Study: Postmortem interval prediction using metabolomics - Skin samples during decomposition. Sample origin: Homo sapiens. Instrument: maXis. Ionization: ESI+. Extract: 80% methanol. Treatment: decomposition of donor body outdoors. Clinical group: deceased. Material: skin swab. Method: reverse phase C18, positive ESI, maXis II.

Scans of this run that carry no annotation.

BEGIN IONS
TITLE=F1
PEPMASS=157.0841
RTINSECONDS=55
157.082 999
151.957 82
150.941 125
139.083 90
95.049 74
END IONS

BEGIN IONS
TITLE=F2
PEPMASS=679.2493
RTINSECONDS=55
547.556 41
542.145 42
367.128 76
366.134 220
365.137 999
365.014 48
338.202 45
338.097 108
337.100 869
336.211 46
END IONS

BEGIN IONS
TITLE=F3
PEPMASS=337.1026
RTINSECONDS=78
337.098 999
334.033 23
321.163 14
315.041 36
302.312 21
295.865 21
209.108 46
179.072 79
78.889 21
END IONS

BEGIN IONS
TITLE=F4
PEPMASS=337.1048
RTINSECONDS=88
334.403 999
331.211 699
286.334 275
248.216 450
154.992 275
150.152 474
END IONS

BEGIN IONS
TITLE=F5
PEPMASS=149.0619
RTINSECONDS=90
149.060 999
106.375 63
105.036 114
END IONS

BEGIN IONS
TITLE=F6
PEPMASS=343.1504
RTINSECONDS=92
259.249 45
243.241 45
216.062 45
164.076 387
164.057 254
163.075 999
163.026 123
163.005 138
120.079 104
END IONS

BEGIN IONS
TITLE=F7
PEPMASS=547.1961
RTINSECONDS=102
545.292 128
385.046 59
338.109 462
337.107 999
335.008 138
238.151 59
233.078 177
END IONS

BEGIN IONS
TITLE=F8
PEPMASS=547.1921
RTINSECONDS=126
344.145 166
338.106 479
338.033 137
337.101 999
303.115 164
271.083 161
234.098 247
233.079 407
156.103 217
151.035 128
END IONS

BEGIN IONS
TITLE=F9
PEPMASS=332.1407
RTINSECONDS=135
295.266 153
266.183 225
245.053 135
230.058 81
204.110 90
167.083 329
150.070 85
149.063 999
149.045 688
END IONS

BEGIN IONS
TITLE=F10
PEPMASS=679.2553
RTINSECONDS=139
451.133 64
383.183 51
366.133 216
365.134 999
365.054 186
338.100 172
338.048 52
337.099 556
337.011 65
289.032 46
END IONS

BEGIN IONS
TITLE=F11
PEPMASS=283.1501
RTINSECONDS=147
283.150 999
281.125 94
266.136 149
265.134 100
265.099 116
263.237 90
189.080 96
151.080 134
127.033 159
107.084 118
END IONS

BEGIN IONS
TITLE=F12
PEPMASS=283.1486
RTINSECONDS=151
283.151 999
281.086 184
267.136 181
265.131 252
229.111 227
214.042 157
185.083 178
165.091 178
157.121 200
105.029 197
END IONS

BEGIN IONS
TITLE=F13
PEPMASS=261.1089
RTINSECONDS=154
243.162 735
243.095 818
227.121 721
226.158 749
224.109 735
207.100 985
187.091 638
179.109 999
166.095 721
106.040 680
END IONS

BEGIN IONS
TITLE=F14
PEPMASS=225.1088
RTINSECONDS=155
225.106 999
207.136 143
194.092 73
181.992 98
179.112 77
164.071 108
161.139 159
149.095 181
112.886 31
103.037 31
END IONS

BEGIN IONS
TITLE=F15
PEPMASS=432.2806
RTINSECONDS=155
432.274 999
416.241 305
415.259 825
415.212 441
303.079 596
225.096 267
224.961 263
200.125 253
198.097 253
189.042 300
END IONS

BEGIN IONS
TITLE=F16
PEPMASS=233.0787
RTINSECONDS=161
233.076 999
217.085 135
215.096 142
190.064 98
125.092 142
105.035 116
END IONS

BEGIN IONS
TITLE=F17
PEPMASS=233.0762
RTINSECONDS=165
233.077 999
215.130 110
179.114 99
112.082 140
END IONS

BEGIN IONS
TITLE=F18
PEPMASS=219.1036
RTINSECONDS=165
219.106 999
202.092 170
201.091 190
189.045 193
177.083 183
174.075 266
174.045 156
160.062 150
158.075 216
118.057 203
END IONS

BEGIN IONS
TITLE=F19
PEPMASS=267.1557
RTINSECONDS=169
267.155 999
250.060 180
249.114 961
249.081 307
231.098 327
221.115 162
188.085 177
173.090 162
141.093 202
99.043 275
END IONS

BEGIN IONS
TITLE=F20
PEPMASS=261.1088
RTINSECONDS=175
245.140 205
228.167 139
228.140 103
227.167 999
227.116 147
209.150 250
197.107 147
191.141 188
173.125 111
127.115 136
END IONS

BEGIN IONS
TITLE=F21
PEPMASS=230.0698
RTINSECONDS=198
230.066 413
215.025 412
207.050 194
197.015 185
178.994 234
160.992 303
150.063 174
149.057 300
106.036 169
105.035 999
END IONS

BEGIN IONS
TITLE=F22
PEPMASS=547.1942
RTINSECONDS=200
365.146 27
339.114 41
338.107 191
337.202 46
337.104 999
337.023 38
335.161 37
307.145 33
236.032 31
233.077 233
END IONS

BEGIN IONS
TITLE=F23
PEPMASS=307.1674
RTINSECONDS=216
305.153 835
291.184 881
241.046 467
187.106 519
158.073 421
136.087 427
133.062 421
131.047 999
107.039 651
95.053 578
END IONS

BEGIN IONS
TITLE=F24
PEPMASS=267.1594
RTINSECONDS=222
265.228 615
265.150 725
250.140 626
249.117 999
225.068 714
211.912 615
164.112 703
127.079 812
121.097 867
97.060 604
END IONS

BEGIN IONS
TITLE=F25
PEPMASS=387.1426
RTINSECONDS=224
387.144 999
385.237 694
385.148 377
369.087 405
367.195 361
352.090 560
339.120 505
291.097 405
287.066 361
167.069 400
END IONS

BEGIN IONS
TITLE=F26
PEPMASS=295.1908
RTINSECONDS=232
293.136 206
210.128 234
210.067 197
209.119 999
209.090 197
191.095 199
181.113 212
163.113 186
149.105 228
127.112 214
END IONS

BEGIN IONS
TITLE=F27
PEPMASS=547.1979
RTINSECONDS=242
337.112 963
337.088 954
337.056 472
331.059 722
311.178 463
309.188 422
309.165 559
307.189 654
307.153 999
261.115 958
END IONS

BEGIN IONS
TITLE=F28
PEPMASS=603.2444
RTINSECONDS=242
381.106 40
367.203 43
367.156 41
366.136 249
366.075 55
365.195 77
365.135 999
363.181 48
261.109 228
128.063 35
END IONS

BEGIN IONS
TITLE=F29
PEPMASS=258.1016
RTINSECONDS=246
249.070 247
241.141 322
240.134 368
215.020 965
197.087 838
197.016 810
193.054 247
163.078 999
160.990 393
115.041 244
END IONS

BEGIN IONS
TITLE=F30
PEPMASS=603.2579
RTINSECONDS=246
477.195 29
367.208 39
367.155 60
366.141 194
365.132 999
364.991 29
297.158 29
262.114 87
261.110 457
209.126 27
END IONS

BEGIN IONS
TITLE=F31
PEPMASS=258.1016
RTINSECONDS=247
258.100 861
240.127 351
215.024 999
197.082 285
197.015 492
179.001 614
164.079 564
163.074 433
160.989 480
105.034 449
END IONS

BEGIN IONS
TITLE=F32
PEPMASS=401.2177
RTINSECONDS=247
401.219 999
399.147 158
263.973 158
227.123 357
213.105 165
189.110 199
176.094 202
149.048 158
125.102 167
105.067 167
END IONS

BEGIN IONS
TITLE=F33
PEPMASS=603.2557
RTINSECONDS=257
600.337 46
367.147 45
367.108 70
366.139 248
365.192 81
365.133 999
365.087 150
291.157 57
261.109 361
259.093 185
END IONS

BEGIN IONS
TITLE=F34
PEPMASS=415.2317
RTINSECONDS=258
397.233 307
261.111 999
259.098 767
247.124 257
225.174 264
206.083 293
169.091 314
163.100 264
125.088 450
125.032 250
END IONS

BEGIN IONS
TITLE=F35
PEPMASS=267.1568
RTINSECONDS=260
267.153 999
260.097 63
233.186 55
231.101 66
226.001 96
192.047 74
189.164 61
177.122 58
165.124 77
109.099 105
END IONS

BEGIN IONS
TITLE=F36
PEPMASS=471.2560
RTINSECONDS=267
471.261 245
453.253 95
295.175 67
262.105 201
261.110 999
233.077 177
209.149 84
205.128 85
181.117 134
81.076 70
END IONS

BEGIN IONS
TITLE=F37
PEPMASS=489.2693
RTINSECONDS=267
487.289 403
471.251 775
453.255 493
301.170 479
261.103 820
251.123 690
249.151 448
245.137 519
227.121 999
227.083 448
END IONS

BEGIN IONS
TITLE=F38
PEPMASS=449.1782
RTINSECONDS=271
449.174 999
429.264 48
429.228 50
411.216 54
333.095 120
259.153 127
246.143 43
245.144 120
241.152 89
227.129 54
END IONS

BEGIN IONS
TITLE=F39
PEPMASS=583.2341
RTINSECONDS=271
583.231 999
580.330 83
523.205 189
464.201 105
463.202 199
337.109 112
321.170 73
183.112 96
145.069 75
131.088 81
END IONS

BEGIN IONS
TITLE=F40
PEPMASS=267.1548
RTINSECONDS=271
267.158 999
265.172 122
249.158 142
249.129 112
206.133 76
205.175 152
181.102 101
125.060 120
110.101 68
99.041 91
END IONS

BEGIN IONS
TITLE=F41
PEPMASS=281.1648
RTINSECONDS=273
269.131 755
265.213 693
262.141 704
195.141 653
163.145 999
160.993 602
151.113 806
139.116 806
133.080 612
129.129 612
END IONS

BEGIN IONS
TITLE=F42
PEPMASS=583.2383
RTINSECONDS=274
583.233 999
580.315 84
523.217 281
464.195 98
463.191 185
463.162 97
343.149 73
311.157 81
283.131 130
267.149 105
END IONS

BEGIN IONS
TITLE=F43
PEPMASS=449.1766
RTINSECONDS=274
447.262 331
431.254 252
429.256 999
245.137 420
242.154 212
241.137 635
229.065 268
227.133 668
189.115 221
139.114 339
END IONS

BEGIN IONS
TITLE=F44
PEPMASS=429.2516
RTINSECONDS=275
429.246 999
413.229 371
383.116 287
253.141 274
247.116 254
235.092 328
197.060 237
183.856 287
183.141 224
139.108 358
END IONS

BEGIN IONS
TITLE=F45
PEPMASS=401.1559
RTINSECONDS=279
385.222 425
296.099 412
228.112 443
211.133 425
201.110 425
193.124 474
167.144 399
163.066 999
152.117 581
80.956 431
END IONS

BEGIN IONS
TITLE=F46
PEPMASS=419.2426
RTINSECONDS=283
419.240 999
417.217 94
399.238 78
261.114 74
245.123 78
227.135 124
197.152 105
189.108 88
165.057 72
138.062 73
END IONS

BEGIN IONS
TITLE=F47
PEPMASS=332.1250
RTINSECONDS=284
314.186 68
313.204 229
295.188 81
189.111 238
189.081 76
171.094 90
166.065 83
165.053 484
149.061 999
121.029 72
END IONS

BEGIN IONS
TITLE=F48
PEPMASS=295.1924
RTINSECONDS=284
293.218 719
279.182 999
279.085 316
233.202 344
216.992 298
121.062 348
111.081 321
109.095 289
106.035 285
105.040 344
END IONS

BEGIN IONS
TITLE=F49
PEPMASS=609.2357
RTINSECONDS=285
607.255 308
550.232 479
549.237 670
489.222 441
365.144 395
337.107 999
287.166 304
227.128 678
209.134 304
169.100 350
END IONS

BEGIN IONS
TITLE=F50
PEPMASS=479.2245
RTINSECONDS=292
479.222 137
477.215 118
461.303 112
293.154 121
269.132 213
235.067 130
234.078 130
233.081 999
149.061 137
133.084 105
END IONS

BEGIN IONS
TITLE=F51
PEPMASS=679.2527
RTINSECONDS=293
677.396 28
367.206 38
367.148 62
366.134 249
365.134 999
338.109 113
338.085 74
337.102 513
337.047 43
177.092 28
END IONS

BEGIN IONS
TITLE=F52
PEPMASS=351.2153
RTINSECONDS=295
349.193 476
349.167 347
348.345 347
335.212 335
297.233 382
173.114 482
164.073 329
163.074 999
143.071 400
105.040 341
END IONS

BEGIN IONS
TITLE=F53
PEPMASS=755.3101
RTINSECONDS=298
755.308 999
696.296 75
695.283 183
635.269 131
576.240 57
455.180 62
313.174 63
253.162 90
195.118 78
155.088 56
END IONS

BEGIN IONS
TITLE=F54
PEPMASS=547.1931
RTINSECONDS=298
545.323 115
545.254 51
529.300 51
339.179 59
338.107 153
337.104 999
261.108 144
246.113 61
233.082 102
227.111 63
END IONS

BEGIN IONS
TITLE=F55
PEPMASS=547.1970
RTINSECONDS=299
545.343 85
545.291 54
509.348 59
339.110 94
338.101 129
337.213 57
337.105 999
337.032 64
269.051 59
233.075 84
END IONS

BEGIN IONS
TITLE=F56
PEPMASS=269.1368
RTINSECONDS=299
267.155 569
267.042 421
251.199 652
250.153 594
224.159 520
204.993 446
193.099 495
171.046 586
149.056 999
127.072 437
END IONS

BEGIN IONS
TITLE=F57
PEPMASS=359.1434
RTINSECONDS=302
359.147 794
357.224 99
323.187 98
241.193 107
229.090 92
163.077 999
161.091 95
147.044 380
105.035 97
103.057 97
END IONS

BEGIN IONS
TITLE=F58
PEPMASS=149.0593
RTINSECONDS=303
149.059 999
105.032 281
END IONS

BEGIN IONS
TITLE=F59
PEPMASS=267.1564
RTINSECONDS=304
267.156 999
251.209 120
251.128 85
250.145 91
249.218 76
249.147 116
249.125 118
175.210 98
147.013 111
102.034 180
END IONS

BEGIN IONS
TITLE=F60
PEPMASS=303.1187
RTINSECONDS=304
283.082 699
267.036 756
264.150 985
257.128 785
250.232 599
245.069 742
234.037 813
227.092 585
183.087 728
105.037 999
END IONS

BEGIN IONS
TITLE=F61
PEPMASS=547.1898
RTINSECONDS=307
357.132 49
339.109 83
338.109 161
338.071 65
337.103 999
335.177 50
233.080 152
231.015 51
173.051 58
163.020 57
END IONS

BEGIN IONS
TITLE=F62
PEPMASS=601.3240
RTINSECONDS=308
598.335 247
583.307 200
413.226 193
366.113 102
365.132 999
289.173 83
261.110 177
227.128 192
187.099 98
163.065 86
END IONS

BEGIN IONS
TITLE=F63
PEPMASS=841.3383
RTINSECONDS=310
841.348 999
782.336 81
781.333 163
781.221 68
722.297 117
721.308 134
541.241 75
475.189 74
279.175 98
183.111 69
END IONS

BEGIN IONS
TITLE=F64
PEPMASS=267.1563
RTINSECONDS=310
267.153 999
251.186 238
249.189 234
217.080 234
217.025 221
209.133 221
196.087 216
181.125 199
165.084 177
123.044 177
END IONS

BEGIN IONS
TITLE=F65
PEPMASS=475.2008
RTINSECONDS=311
473.218 199
273.101 201
239.126 261
237.078 332
233.074 392
164.079 482
163.077 999
149.023 395
109.107 201
105.034 286
END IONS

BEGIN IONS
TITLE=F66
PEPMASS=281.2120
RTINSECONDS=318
281.211 999
279.229 147
267.045 119
264.194 115
219.161 141
165.115 137
138.107 145
112.120 143
109.107 128
97.101 147
END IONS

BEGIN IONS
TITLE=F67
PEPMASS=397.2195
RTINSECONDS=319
397.217 999
395.168 185
355.075 99
325.075 97
268.150 113
241.067 116
239.092 100
215.083 95
149.057 118
109.077 115
END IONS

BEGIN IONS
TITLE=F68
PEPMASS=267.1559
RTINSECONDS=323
267.155 999
250.265 195
249.217 99
244.079 116
209.119 122
191.099 172
157.066 105
123.082 110
107.071 97
99.075 101
END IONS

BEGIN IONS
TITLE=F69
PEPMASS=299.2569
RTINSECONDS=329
281.242 655
263.243 823
245.204 887
185.158 687
149.043 623
141.087 639
135.113 999
109.103 839
97.103 975
95.085 687
END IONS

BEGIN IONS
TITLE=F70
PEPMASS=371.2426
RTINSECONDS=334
371.240 999
369.332 170
369.221 161
187.115 117
171.099 123
149.064 135
149.053 137
127.106 165
101.041 137
97.098 119
END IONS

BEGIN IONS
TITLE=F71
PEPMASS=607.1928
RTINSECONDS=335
605.335 205
425.351 225
407.313 248
338.107 300
337.221 222
337.114 999
337.053 323
292.129 231
261.121 214
209.114 205
END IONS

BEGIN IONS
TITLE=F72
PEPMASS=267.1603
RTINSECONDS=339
265.215 372
265.153 380
251.199 487
251.173 413
249.117 710
239.199 999
233.188 413
213.113 446
166.115 372
81.072 487
END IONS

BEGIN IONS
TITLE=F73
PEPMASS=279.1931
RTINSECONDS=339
279.197 999
261.200 223
259.146 197
244.219 375
233.120 341
195.169 231
193.109 197
192.141 254
121.104 242
107.084 269
END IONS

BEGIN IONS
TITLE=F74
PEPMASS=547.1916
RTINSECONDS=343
545.373 95
530.419 31
339.100 41
338.107 154
338.052 40
337.103 999
337.034 74
234.089 55
233.077 111
227.133 30
END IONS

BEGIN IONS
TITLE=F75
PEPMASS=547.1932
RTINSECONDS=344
545.360 123
516.782 60
339.109 71
338.104 198
337.108 999
255.227 78
237.071 51
233.078 270
195.085 54
163.076 54
END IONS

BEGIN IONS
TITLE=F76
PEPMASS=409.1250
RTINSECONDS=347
409.127 999
407.326 204
389.104 192
387.150 169
379.107 169
312.172 178
227.179 166
221.072 227
219.069 172
202.138 181
END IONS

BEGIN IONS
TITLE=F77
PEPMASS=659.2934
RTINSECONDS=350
375.200 12
347.177 15
347.112 11
346.185 158
345.180 999
338.116 21
337.107 134
335.189 13
289.115 47
171.061 11
END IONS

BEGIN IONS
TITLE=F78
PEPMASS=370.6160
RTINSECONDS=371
355.314 50
309.053 50
253.209 72
253.025 95
167.062 51
164.078 74
163.074 999
163.033 51
106.037 74
105.033 670
END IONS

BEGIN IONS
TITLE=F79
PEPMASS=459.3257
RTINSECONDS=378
459.325 999
457.308 99
421.265 80
401.220 108
345.156 76
271.074 128
243.090 90
215.021 79
187.026 122
141.017 86
END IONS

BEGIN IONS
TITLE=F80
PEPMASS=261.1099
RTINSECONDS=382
261.109 999
245.204 29
135.078 29
131.130 35
122.105 33
107.069 47
END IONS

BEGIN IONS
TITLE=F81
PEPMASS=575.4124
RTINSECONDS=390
575.412 999
573.394 96
573.340 41
366.128 41
365.133 121
338.100 24
337.102 62
261.112 26
163.073 59
133.088 24
END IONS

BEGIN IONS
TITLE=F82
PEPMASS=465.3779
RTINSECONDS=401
465.372 999
315.288 126
284.165 75
283.175 622
271.257 122
221.134 233
177.113 296
133.086 297
127.143 84
89.062 198
END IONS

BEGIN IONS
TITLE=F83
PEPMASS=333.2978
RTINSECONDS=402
333.294 629
271.260 171
240.261 114
151.095 999
151.070 118
149.059 468
133.085 342
133.065 151
91.055 134
89.062 218
END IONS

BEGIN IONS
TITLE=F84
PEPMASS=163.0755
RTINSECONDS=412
163.078 999
106.041 79
105.032 299
END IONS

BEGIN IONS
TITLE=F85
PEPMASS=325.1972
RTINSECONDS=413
325.194 999
323.236 36
308.268 60
278.160 34
245.199 35
207.211 39
207.076 44
184.203 40
179.143 35
111.121 37
END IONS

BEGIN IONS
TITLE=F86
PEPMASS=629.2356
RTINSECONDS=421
629.230 999
508.187 48
507.194 99
507.129 32
410.107 43
409.128 258
326.206 30
325.196 118
262.120 31
261.110 285
END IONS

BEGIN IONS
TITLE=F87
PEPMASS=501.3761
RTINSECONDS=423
501.374 999
499.355 38
421.301 36
371.050 34
363.228 36
277.223 38
167.074 48
153.118 36
127.000 32
105.032 40
END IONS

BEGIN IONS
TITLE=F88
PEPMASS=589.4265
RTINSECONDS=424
589.427 999
587.437 28
437.350 18
411.359 20
410.344 35
409.352 103
399.284 19
365.135 26
298.183 16
234.107 26
END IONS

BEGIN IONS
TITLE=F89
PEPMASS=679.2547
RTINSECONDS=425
677.479 184
677.242 33
366.141 201
365.137 999
339.104 22
338.114 109
337.103 467
337.045 35
163.061 20
157.101 22
END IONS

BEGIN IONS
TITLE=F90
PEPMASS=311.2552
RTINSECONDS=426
291.266 626
275.290 485
253.205 485
252.245 535
242.161 565
201.142 595
195.144 696
137.089 535
125.105 464
97.103 999
END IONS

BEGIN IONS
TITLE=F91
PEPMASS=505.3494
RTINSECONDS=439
505.347 999
503.392 389
502.378 349
502.343 199
457.271 184
415.221 184
351.052 209
193.108 212
101.062 199
83.058 227
END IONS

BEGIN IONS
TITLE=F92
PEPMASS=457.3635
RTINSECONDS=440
457.359 999
455.356 64
439.359 302
439.314 106
437.342 62
422.353 95
421.347 272
414.375 98
413.371 48
193.162 54
END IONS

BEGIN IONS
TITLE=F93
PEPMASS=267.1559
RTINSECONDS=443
267.156 999
249.157 54
231.215 74
227.131 50
193.925 26
191.102 53
111.120 101
END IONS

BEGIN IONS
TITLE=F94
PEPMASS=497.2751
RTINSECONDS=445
495.348 589
495.269 666
495.240 638
441.214 682
385.141 913
337.111 337
295.216 910
277.211 999
261.112 597
240.145 361
END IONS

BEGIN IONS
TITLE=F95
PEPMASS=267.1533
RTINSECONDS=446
267.156 999
249.216 84
249.187 107
249.128 104
248.245 107
233.216 53
225.179 79
152.103 95
141.965 32
129.099 75
END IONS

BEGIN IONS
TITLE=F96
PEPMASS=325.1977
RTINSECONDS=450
302.983 999
109.105 978
101.057 574
END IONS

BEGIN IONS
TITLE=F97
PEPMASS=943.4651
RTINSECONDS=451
941.620 68
602.320 298
602.084 52
601.306 999
545.257 57
481.278 48
471.169 64
315.088 110
259.017 59
249.127 50
END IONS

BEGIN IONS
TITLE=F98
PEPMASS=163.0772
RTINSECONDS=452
163.077 999
106.036 126
105.036 147
105.004 152
END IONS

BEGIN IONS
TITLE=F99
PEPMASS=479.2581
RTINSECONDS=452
479.265 999
477.375 122
461.283 66
424.188 56
423.203 289
413.341 70
367.133 70
301.288 57
265.191 63
161.104 66
END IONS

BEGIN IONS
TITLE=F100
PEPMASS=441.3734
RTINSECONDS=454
425.357 404
424.366 999
423.361 757
423.317 822
405.347 812
342.023 545
259.207 439
191.182 742
191.152 409
175.154 459
END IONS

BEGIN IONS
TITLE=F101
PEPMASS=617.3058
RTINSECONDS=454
617.304 999
561.240 38
389.167 51
332.096 50
331.104 39
315.099 224
275.025 55
269.136 194
259.030 46
179.069 33
END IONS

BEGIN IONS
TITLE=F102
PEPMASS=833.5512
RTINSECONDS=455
833.548 999
831.481 34
551.334 37
551.290 50
523.292 39
390.271 38
345.204 34
283.242 55
236.958 37
201.079 36
END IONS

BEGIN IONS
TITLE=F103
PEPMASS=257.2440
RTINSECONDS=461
257.243 999
239.235 101
239.208 51
239.145 66
169.108 103
163.157 119
135.110 66
106.139 31
103.061 101
102.069 85
END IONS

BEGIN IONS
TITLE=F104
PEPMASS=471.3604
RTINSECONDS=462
471.361 999
453.352 165
451.303 160
428.833 122
334.181 108
261.110 122
201.094 165
197.159 138
183.099 123
166.172 120
END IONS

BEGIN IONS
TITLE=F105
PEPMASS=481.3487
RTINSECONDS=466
481.348 999
479.342 45
463.385 42
419.287 53
417.366 62
261.146 45
203.139 52
179.173 78
175.078 53
171.096 45
END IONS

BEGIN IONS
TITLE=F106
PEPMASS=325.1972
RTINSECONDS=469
325.201 999
283.264 195
265.252 87
247.258 71
235.206 62
228.206 83
153.133 76
153.069 69
111.119 95
95.040 88
END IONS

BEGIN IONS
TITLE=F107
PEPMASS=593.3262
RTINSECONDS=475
593.332 999
591.437 112
591.410 125
591.323 161
279.244 157
239.137 109
211.148 96
193.156 102
163.146 109
153.101 104
END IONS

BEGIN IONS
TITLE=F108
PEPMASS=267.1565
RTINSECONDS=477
267.155 999
210.150 40
183.056 133
154.904 45
123.122 140
95.088 108
END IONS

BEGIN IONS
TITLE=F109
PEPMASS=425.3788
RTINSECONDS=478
423.363 434
409.351 392
407.373 999
407.308 392
229.195 422
187.148 527
180.983 493
135.112 417
121.100 409
109.101 616
END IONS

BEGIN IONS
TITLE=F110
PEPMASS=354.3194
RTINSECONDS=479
352.255 607
331.308 495
331.269 999
320.286 532
295.164 588
251.288 672
235.204 597
225.158 504
222.055 700
86.051 523
END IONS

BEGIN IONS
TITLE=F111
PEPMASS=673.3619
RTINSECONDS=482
673.371 999
617.201 80
487.177 84
443.124 83
407.193 505
337.116 86
293.209 84
233.174 118
117.089 102
101.087 84
END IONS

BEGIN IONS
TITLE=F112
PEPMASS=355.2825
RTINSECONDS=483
355.280 999
353.327 274
332.310 404
331.299 630
331.272 265
314.290 248
183.143 217
127.112 204
116.067 200
99.061 230
END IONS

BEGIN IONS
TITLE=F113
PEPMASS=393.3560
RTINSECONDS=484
309.255 947
202.169 566
197.120 634
189.123 850
183.119 790
161.133 537
159.120 999
157.096 865
147.118 872
93.067 529
END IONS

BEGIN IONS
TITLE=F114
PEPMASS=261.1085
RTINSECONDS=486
261.111 999
235.327 33
159.120 33
END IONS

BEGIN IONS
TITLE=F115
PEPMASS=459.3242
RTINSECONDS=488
459.322 999
457.365 968
457.322 497
441.377 233
440.365 320
440.341 270
439.357 592
439.290 270
243.215 326
137.131 236
END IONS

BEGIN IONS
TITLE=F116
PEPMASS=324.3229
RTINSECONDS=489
324.325 999
307.260 114
211.060 120
198.179 136
197.191 114
183.106 116
179.175 136
170.158 114
137.002 151
95.079 118
END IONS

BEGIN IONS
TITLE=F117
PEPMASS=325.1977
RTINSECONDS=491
325.200 999
304.294 249
303.305 203
285.279 397
285.238 319
268.267 209
267.271 350
199.035 220
135.120 209
109.097 194
END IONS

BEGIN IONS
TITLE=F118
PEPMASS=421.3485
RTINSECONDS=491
421.347 999
367.196 122
293.117 128
269.224 129
257.225 129
237.042 128
215.184 167
199.154 105
189.175 107
180.969 118
END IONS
